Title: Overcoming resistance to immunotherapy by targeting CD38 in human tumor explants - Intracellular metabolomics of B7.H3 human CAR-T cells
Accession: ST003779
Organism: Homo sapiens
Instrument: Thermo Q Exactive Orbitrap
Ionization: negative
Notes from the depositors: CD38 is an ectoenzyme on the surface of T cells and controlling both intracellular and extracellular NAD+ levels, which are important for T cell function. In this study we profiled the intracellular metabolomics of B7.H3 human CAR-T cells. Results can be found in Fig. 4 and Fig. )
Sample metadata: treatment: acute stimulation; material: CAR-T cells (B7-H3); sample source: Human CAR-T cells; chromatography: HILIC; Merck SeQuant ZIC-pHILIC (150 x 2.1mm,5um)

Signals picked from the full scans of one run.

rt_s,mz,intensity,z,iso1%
653,222.040,3.9e5,-,-
653,125.024,3.9e5,-,-
653,397.079,3.7e5,-,-
653,187.024,3.3e5,-,-
653,360.943,3.1e5,-,-
653,321.046,3.0e5,-,-
653,367.105,2.8e5,-,-
653,357.958,2.5e5,-,-
653,136.040,2.4e5,-,-
653,409.098,2.3e5,-,-
653,168.990,2.2e5,-,-
653,279.981,2.2e5,-,-
653,208.993,2.0e5,-,-
653,261.061,2.0e5,-,-
653,282.033,2.0e5,-,-
653,356.062,1.9e5,-,-
653,235.991,1.8e5,-,-
653,242.054,1.7e5,-,-
653,362.006,1.6e5,-,-
653,374.958,1.6e5,-,-
653,291.035,1.5e5,-,-
653,154.014,1.5e5,-,-
654,174.947,1.4e6,-,-
654,279.072,1.2e6,1,12
654,161.045,1.1e6,-,-
654,236.987,9.1e5,-,-
654,280.977,8.5e5,-,-
654,201.037,5.6e5,-,-
654,323.061,5.5e5,1,15
654,523.068,4.7e5,1,20
654,277.032,4.4e5,-,-
654,443.034,4.0e5,-,-
654,321.063,3.9e5,-,-
654,285.018,3.4e5,-,-
654,625.947,3.3e5,-,-
654,359.119,2.9e5,-,-
654,205.052,2.6e5,-,-
654,231.014,2.5e5,-,-
654,505.012,2.5e5,-,-
654,121.040,2.4e5,-,-
654,183.041,2.4e5,-,-
654,449.031,2.3e5,-,-
654,221.012,1.9e5,-,-
654,318.046,1.7e5,-,-
654,647.929,1.6e5,-,-
654,537.084,1.6e5,-,-
654,260.909,1.6e5,-,-
656,358.955,1.0e6,1,12
656,283.029,8.7e5,-,-
656,314.965,5.1e5,-,-
656,234.913,3.5e5,-,-
656,427.036,3.4e5,-,-
656,264.473,2.9e5,-,-
656,233.030,2.4e5,-,-
656,169.014,1.8e5,-,-
656,139.051,1.6e5,-,-
656,313.967,1.6e5,-,-
656,312.463,1.6e5,-,-
656,241.046,1.6e5,-,-
657,170.993,1.0e6,-,-
657,313.003,8.7e5,-,-
657,361.007,6.7e5,-,-
657,213.051,6.0e5,-,-
657,140.983,5.2e5,-,-
657,252.924,4.7e5,-,-
657,257.041,4.2e5,-,-
657,527.008,3.2e5,-,-
657,436.932,2.9e5,-,-
657,431.046,2.5e5,-,-
657,170.997,2.1e5,-,-
657,421.062,1.9e5,-,-
657,360.010,1.9e5,-,-
657,312.890,1.8e5,-,-
657,169.061,1.6e5,-,-
657,392.903,1.6e5,-,-
657,236.902,1.6e5,-,-
657,314.879,1.5e5,-,-
658,445.053,1.3e6,1,15
658,142.998,1.0e6,-,-
658,461.057,4.8e5,1,27
658,124.988,4.0e5,-,-
658,545.967,3.4e5,-,-
658,293.051,3.2e5,-,-
658,259.045,3.1e5,-,-
658,263.040,2.6e5,-,-
658,195.029,2.6e5,-,-
658,278.951,2.5e5,-,-
658,279.035,2.3e5,-,-
658,516.972,2.2e5,2,49
658,297.025,2.0e5,-,-
658,549.952,1.9e5,-,-
658,317.062,1.9e5,-,-
658,198.004,1.8e5,-,-
658,316.078,1.7e5,-,-
658,282.993,1.6e5,-,-
659,288.949,4.9e5,-,-
659,141.019,3.2e5,-,-
659,558.911,3.2e5,-,-
659,213.040,3.1e5,-,-
659,229.035,2.4e5,-,-
